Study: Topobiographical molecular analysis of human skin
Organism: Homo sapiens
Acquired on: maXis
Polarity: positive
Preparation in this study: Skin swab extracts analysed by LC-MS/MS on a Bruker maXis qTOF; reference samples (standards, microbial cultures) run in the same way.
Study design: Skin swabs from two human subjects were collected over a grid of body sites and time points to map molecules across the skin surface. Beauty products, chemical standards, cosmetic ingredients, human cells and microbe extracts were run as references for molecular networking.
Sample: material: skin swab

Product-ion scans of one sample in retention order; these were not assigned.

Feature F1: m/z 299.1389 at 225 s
strong (>30%): 297.1494 279.1384 237.0897
medium (5-30%): 281.1836 271.0760 263.1600 251.1164 250.0945 225.0876 211.0738 207.0759 149.0606 125.0958 99.0798

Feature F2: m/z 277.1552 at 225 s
strong (>30%): 157.0494
medium (5-30%): 275.1915 259.2129 240.1488 225.0889 216.1072 214.1132 199.0782 198.0883 185.0396 177.1290 167.0298 158.0536 115.0391

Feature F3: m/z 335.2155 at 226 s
strong (>30%): 333.1645 326.2312 316.2991 301.1830 241.1605 213.0911 185.1179 151.1102 150.0616 137.0621 135.1075 134.1110 118.0748 109.0648

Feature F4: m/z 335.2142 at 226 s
strong (>30%): 333.2071 333.1676 321.0877 317.1697 299.1831 275.1264 247.1599 153.0513 150.0628 149.0595 128.0628 127.0724 109.0669 105.0695

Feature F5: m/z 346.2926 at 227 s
strong (>30%): 312.2218 311.2211 293.2088 275.1991 211.1704 185.1146 164.0768 149.0972
medium (5-30%): 327.1770 169.1215 163.0746 155.1055 131.0809 105.0317

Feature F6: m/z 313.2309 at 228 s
strong (>30%): 209.1172 149.0598
medium (5-30%): 311.1777 295.1909 293.2111 281.1722 277.1783 275.1976 257.1853 211.0752 189.1239 155.1044 123.0832 105.0339

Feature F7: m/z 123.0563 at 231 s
strong (>30%): 106.0365 105.0329
medium (5-30%): 121.0970 105.0125

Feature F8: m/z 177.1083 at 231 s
strong (>30%): 123.0450 105.0335
medium (5-30%): 165.0609 147.0278 134.1029 133.1011 131.0865 129.0214 127.0052 119.0875 115.0545 107.0692 106.0366 105.0662

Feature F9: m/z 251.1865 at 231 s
strong (>30%): 249.1453 233.1511 231.1149 213.1020 210.1517 191.1128 165.1398 163.0741 153.1300 135.0860 131.0911 121.0979 112.0712 98.9848

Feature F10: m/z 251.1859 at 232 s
strong (>30%): 249.2617 249.1467 240.1149 222.1107 221.1114 205.0722 195.1137 195.0870 155.1121 136.0753 134.1018 106.8769 105.0352 92.9608

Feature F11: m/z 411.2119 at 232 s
strong (>30%): 373.2251 217.0843 131.0835
medium (5-30%): 409.2554 409.2238 409.1741 352.1371 351.1434 291.1230 289.1761 218.0878 149.0955 119.0860 107.0866

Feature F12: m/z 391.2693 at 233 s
strong (>30%): 373.2225 245.1389
medium (5-30%): 389.1929 374.2230 359.2425 356.2121 355.2124 246.1473 227.1289 217.1463 203.1295 183.0793 171.1030 105.0675

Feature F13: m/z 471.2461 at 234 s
strong (>30%): 309.1487 261.1104
medium (5-30%): 421.2558 310.1488 262.1143 259.0946 233.0769 207.0799 202.1171 183.0820 147.0452 137.0596 133.0646 103.0617

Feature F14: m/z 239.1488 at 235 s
strong (>30%): 163.0751 105.0328
medium (5-30%): 219.1055 164.0794
weak (<5%): 221.1883 221.1114 203.1519 202.0792 193.1163 181.0671 165.0861 137.0629 119.0513 95.0834

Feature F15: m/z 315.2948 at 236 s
strong (>30%): 212.2010 149.0590
medium (5-30%): 213.2031 105.0334

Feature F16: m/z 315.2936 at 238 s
strong (>30%): 212.2019 149.0604 105.0340
medium (5-30%): 313.1688 278.1903 263.1623 253.1823 245.1945 216.1139 215.1212 213.2020 150.0595 145.1013 127.0738

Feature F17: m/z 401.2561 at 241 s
strong (>30%): 385.2148 383.2045 238.0957 229.0932 228.1321 227.1288 213.1123 189.1129 172.1049 171.1005 157.0864 153.0906 125.0948 91.0548

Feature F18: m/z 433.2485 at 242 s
strong (>30%): 414.2187 413.2120 389.1815 245.1394 227.1264 155.0701
medium (5-30%): 401.2136 390.1829 243.1226 231.1269 213.1103 173.0830 156.0720 113.0615

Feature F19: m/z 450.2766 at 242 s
strong (>30%): 433.2060
medium (5-30%): 435.2142 434.2089 413.2139 155.0703 127.0761 111.0438
weak (<5%): 217.1069

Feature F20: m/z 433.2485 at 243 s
strong (>30%): 413.2136 401.2178 227.1270 155.0714
medium (5-30%): 431.2385 402.2182 389.1827 383.2080 245.1357 231.1210 213.1122 173.0805 171.1002 125.0973

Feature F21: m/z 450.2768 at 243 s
strong (>30%): 433.2063
medium (5-30%): 435.2138 434.2089 415.2246 413.2148 393.2311 389.1777 335.1858 245.1375 239.1278 227.1291 163.0742 155.0716 111.0444

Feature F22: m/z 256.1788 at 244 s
strong (>30%): 163.0760
medium (5-30%): 239.1278 164.0787 117.0908 105.0335

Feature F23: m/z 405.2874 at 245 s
strong (>30%): 388.2426 387.2382 369.2271 245.1374 227.1272 217.1437 171.1031
medium (5-30%): 370.2297 246.1411 218.1458 189.1113 153.0936 143.1075 125.0959

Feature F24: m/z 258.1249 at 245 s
strong (>30%): 239.1284 163.0753 105.0336
medium (5-30%): 240.1331 164.0781 117.0912 106.0387
weak (<5%): 241.1316

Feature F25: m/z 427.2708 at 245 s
strong (>30%): 414.5007 409.2267 395.2857 377.2270 295.1872 281.1117 266.0539 261.1246 259.1651 257.1078 240.1058 145.1013 143.1131 123.0436

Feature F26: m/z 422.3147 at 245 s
strong (>30%): 387.2390 261.1088
medium (5-30%): 420.2396 419.2377 404.2731 301.1292 262.1104 258.1041 245.1374 228.1352 217.1444 197.0432 185.1176 125.0686

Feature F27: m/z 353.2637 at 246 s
strong (>30%): 351.2168 344.6711 334.1728 333.2063 314.2269 293.2206 283.0251 248.0860 243.1253 227.1242 189.0815 150.1332 148.0429 121.0687

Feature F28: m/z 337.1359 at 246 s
strong (>30%): 335.1811 326.6697 321.1766 292.1898 283.9892 234.1019 221.9549 193.0888 189.0924 161.0996 153.0931 150.0991 144.9050 121.1015

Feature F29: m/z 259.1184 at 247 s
strong (>30%): 241.1389 235.0855 207.0959 201.0404 199.0802 193.1219 189.1087 181.1233 174.0726 164.0791 155.0823 137.0559 116.0634 115.0588

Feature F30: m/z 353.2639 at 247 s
strong (>30%): 351.2129
medium (5-30%): 345.0698 335.2032 260.2031 231.1421 221.1558 195.0970 176.0773 163.1071 155.1071 148.0501 133.1044 125.0609 111.0820
